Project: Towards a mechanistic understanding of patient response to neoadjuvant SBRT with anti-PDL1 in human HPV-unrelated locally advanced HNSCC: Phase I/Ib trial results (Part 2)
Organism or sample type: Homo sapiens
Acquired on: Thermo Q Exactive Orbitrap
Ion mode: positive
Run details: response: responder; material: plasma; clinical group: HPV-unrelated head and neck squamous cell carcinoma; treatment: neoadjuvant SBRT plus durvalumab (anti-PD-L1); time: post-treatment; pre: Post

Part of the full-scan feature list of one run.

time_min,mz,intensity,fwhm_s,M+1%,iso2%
3.80,332.673,1.5e5,2,-,-
3.80,92.006,1.4e5,3,-,-
3.80,301.641,1.1e5,2,-,-
3.80,103.011,3.0e5,4,-,-
3.80,113.518,3.0e5,2,-,-
3.80,482.323,2.9e5,3,-,-
3.80,82.537,2.8e5,2,-,-
3.80,73.532,2.3e5,4,-,-
3.80,138.541,2.2e5,5,-,-
3.80,186.943,2.1e5,6,-,-
3.80,314.158,2.0e5,3,-,-
3.80,131.024,2.0e5,9,-,-
3.80,129.524,1.7e5,5,-,-
3.80,81.996,1.5e5,3,-,-
3.80,130.958,1.4e5,4,-,-
3.80,189.489,1.3e5,2,-,-
3.80,117.015,1.2e5,3,-,-
3.80,139.924,1.2e5,2,-,-
3.80,300.641,9.2e4,2,-,-
3.81,317.660,3.7e5,3,45,-
3.81,116.517,3.4e5,3,-,-
3.81,810.600,3.3e5,4,48,-
3.81,331.675,3.2e5,4,-,-
3.81,131.021,3.1e5,2,-,-
3.81,184.013,3.0e5,5,-,-
3.81,288.134,3.0e5,2,-,-
3.81,182.962,2.7e5,7,-,-
3.81,121.958,2.7e5,9,-,-
3.81,137.037,2.7e5,7,-,-
3.81,240.099,2.6e5,3,-,-
3.81,134.032,2.5e5,2,-,-
3.81,153.948,2.3e5,5,-,-
3.81,141.951,1.8e5,6,-,-
3.81,161.995,1.8e5,3,-,-
3.81,339.907,1.8e5,7,-,-
3.81,482.984,1.7e5,4,-,-
3.81,184.073,1.7e5,3,-,-
3.81,95.003,1.7e5,5,-,-
3.81,179.991,1.7e5,14,-,-
3.81,122.964,1.6e5,3,-,-
3.81,295.648,1.6e5,3,-,-
3.81,432.763,1.5e5,3,-,-
3.81,703.574,1.5e5,4,-,-
3.81,108.961,1.5e5,5,-,-
3.81,124.041,1.4e5,3,-,-
3.81,86.559,1.4e5,4,-,-
3.81,125.964,1.3e5,2,-,-
3.81,731.605,1.3e5,2,-,-
3.81,785.651,1.2e5,3,-,-
3.81,193.999,1.1e5,2,-,-
3.81,106.952,1.1e5,2,-,-
3.81,141.921,1.1e5,6,-,-
3.81,544.339,1.0e5,2,-,-
3.81,187.981,1.0e5,4,-,-
3.81,407.755,3.1e5,4,45,-
3.81,104.008,2.8e5,4,-,-
3.81,151.950,2.6e5,13,-,-
3.81,421.265,1.6e5,3,53,-
3.81,380.255,1.6e5,5,-,-
3.81,329.879,1.5e5,7,-,-
3.81,72.990,1.4e5,5,-,-
3.81,126.955,1.4e5,2,-,-
3.81,207.501,1.2e5,5,-,-
3.81,148.986,1.1e5,4,-,-
3.82,230.005,2.2e5,11,-,-
3.82,344.922,1.7e5,3,-,-
3.82,758.569,1.5e5,4,-,-
3.82,519.958,1.5e5,3,-,-
3.82,239.117,1.4e5,2,-,-
3.82,142.967,1.3e5,3,-,-
3.82,494.955,1.3e5,2,-,-
3.83,100.956,3.9e5,16,-,-
3.83,133.993,3.9e5,12,-,-
3.83,211.010,3.6e5,7,-,-
3.83,145.981,3.4e5,12,-,-
3.83,344.014,3.4e5,6,-,-
3.83,302.019,2.3e5,5,-,-
3.83,95.060,1.8e5,9,-,-
3.83,288.640,1.7e5,5,-,-
3.83,123.955,1.7e5,5,-,-
3.83,332.176,1.4e5,4,-,-
3.83,315.929,1.3e5,9,-,-
3.83,206.008,1.3e5,5,-,-
3.83,125.963,1.3e5,3,-,-
3.83,102.066,1.0e5,2,-,-
3.83,227.969,8.9e4,1,-,-
3.83,483.981,3.8e5,5,-,-
3.83,167.986,3.3e5,6,-,-
3.83,184.018,3.0e5,12,-,-
3.83,528.006,2.2e5,6,-,-
3.83,184.010,2.1e5,6,-,-
3.83,176.991,1.9e5,5,-,-
3.83,150.988,1.7e5,5,-,-
3.83,123.532,1.7e5,11,-,-
3.83,125.956,1.7e5,6,-,-
3.83,520.957,1.6e5,4,-,-
3.83,784.584,1.6e5,5,-,-
3.83,219.499,1.5e5,2,-,-
3.83,96.515,1.4e5,13,-,-
3.83,341.904,1.3e5,4,-,-
3.83,290.140,1.2e5,2,-,-
3.83,125.954,1.2e5,9,-,-
3.84,331.876,1.1e5,4,-,-
3.85,92.503,3.3e5,7,-,-
3.85,121.023,3.1e5,2,-,-
3.85,92.006,2.3e5,3,-,-
3.85,132.056,1.5e5,2,-,-
3.85,202.509,1.3e5,2,-,-
3.85,229.011,1.1e5,3,-,-
3.85,187.007,2.0e5,11,-,-
3.85,204.011,1.9e5,7,-,-
3.85,114.558,1.7e5,3,-,-
3.85,184.023,1.2e5,9,-,-
3.85,232.005,1.2e5,2,-,-
3.85,151.996,1.1e5,6,-,-
3.85,115.527,1.1e5,4,-,-
3.85,342.015,1.1e5,4,-,-
3.86,488.960,2.0e5,6,-,-
3.86,85.067,1.4e5,10,-,-
3.86,490.959,9.5e4,2,-,-
3.86,140.011,7.6e4,2,-,-
3.86,108.524,1.4e5,11,-,-
3.87,323.884,3.6e5,10,-,-
3.87,166.999,2.9e5,15,-,-
3.87,152.047,2.7e5,5,-,-
3.87,219.981,1.8e5,9,-,-
3.87,169.983,1.7e5,4,-,-
3.87,130.035,1.4e5,3,-,-
3.87,193.999,1.2e5,3,-,-
3.87,124.964,9.7e4,3,-,-
3.87,210.009,8.7e4,2,-,-
3.87,115.516,2.3e5,3,-,-
3.87,92.006,1.3e5,6,-,-
3.87,316.851,1.1e5,5,-,-
3.88,112.516,3.5e5,8,-,-
3.88,325.937,2.5e5,10,-,-
3.88,173.030,2.3e5,13,-,-
3.88,332.916,1.9e5,4,-,-
3.88,108.523,1.4e5,8,-,-
3.88,314.853,1.2e5,7,-,-
3.88,165.994,8.7e4,2,-,-
3.88,324.882,3.2e5,7,-,-
3.88,325.881,2.3e5,7,-,-
3.88,134.928,1.8e5,10,-,-
3.88,225.987,1.8e5,14,-,-
3.88,313.854,1.7e5,5,-,-
3.88,203.994,1.6e5,16,-,-
3.88,315.852,1.4e5,5,-,-
3.88,142.980,1.3e5,3,-,-
3.89,203.971,2.9e5,9,-,-
3.89,244.000,2.8e5,6,-,-
3.89,244.997,1.8e5,5,-,-
3.89,72.937,1.7e5,6,-,-
3.89,326.937,1.7e5,15,-,-
3.89,125.964,1.5e5,3,-,-
3.89,305.017,1.5e5,10,-,-
3.89,151.005,1.2e5,4,-,-
3.89,123.049,1.2e5,3,-,-
3.89,104.008,1.1e5,2,-,-
3.89,193.006,1.1e5,16,-,-
3.89,79.498,3.6e5,12,-,-
3.89,286.906,1.7e5,11,-,-
3.89,202.509,1.1e5,5,-,-
3.90,378.041,9.3e4,2,-,-
3.90,327.932,9.2e4,2,-,-
3.91,243.002,3.0e5,10,-,-
3.91,176.958,1.2e5,6,-,-
3.91,137.964,7.6e4,2,-,-
3.91,241.001,3.0e5,7,-,-
3.91,193.504,2.8e5,10,-,-
3.91,81.045,2.7e5,14,-,-
3.91,154.967,2.6e5,9,-,-
3.91,114.518,2.4e5,7,-,-
3.91,198.007,2.0e5,7,-,-
3.91,241.883,1.9e5,7,-,-
3.91,194.096,1.6e5,5,-,-
3.91,153.139,1.5e5,11,-,-
3.91,168.994,1.1e5,10,-,-
3.91,87.004,1.1e5,13,-,-
3.91,124.977,7.1e4,1,-,-
3.92,333.913,3.9e5,26,-,-
3.92,280.915,2.9e5,7,-,-
3.92,311.856,2.8e5,6,-,-
3.92,196.993,2.7e5,19,-,-
3.92,326.880,2.6e5,12,-,-
3.92,70.991,2.3e5,2,-,-
3.92,129.959,2.3e5,11,-,-
3.92,92.006,1.7e5,5,-,-
3.92,125.964,1.7e5,3,-,-
3.92,108.961,1.5e5,6,-,-
3.92,142.959,1.3e5,10,-,-
3.92,189.489,1.2e5,4,-,-
3.92,175.511,1.1e5,2,-,-
3.92,157.006,3.9e5,10,-,-
3.92,313.928,2.5e5,7,-,-
3.92,142.962,2.0e5,11,-,-
3.92,181.993,1.7e5,8,-,-
3.92,328.878,1.6e5,6,-,-
3.92,178.026,1.6e5,3,-,-
3.92,95.973,1.3e5,3,-,-
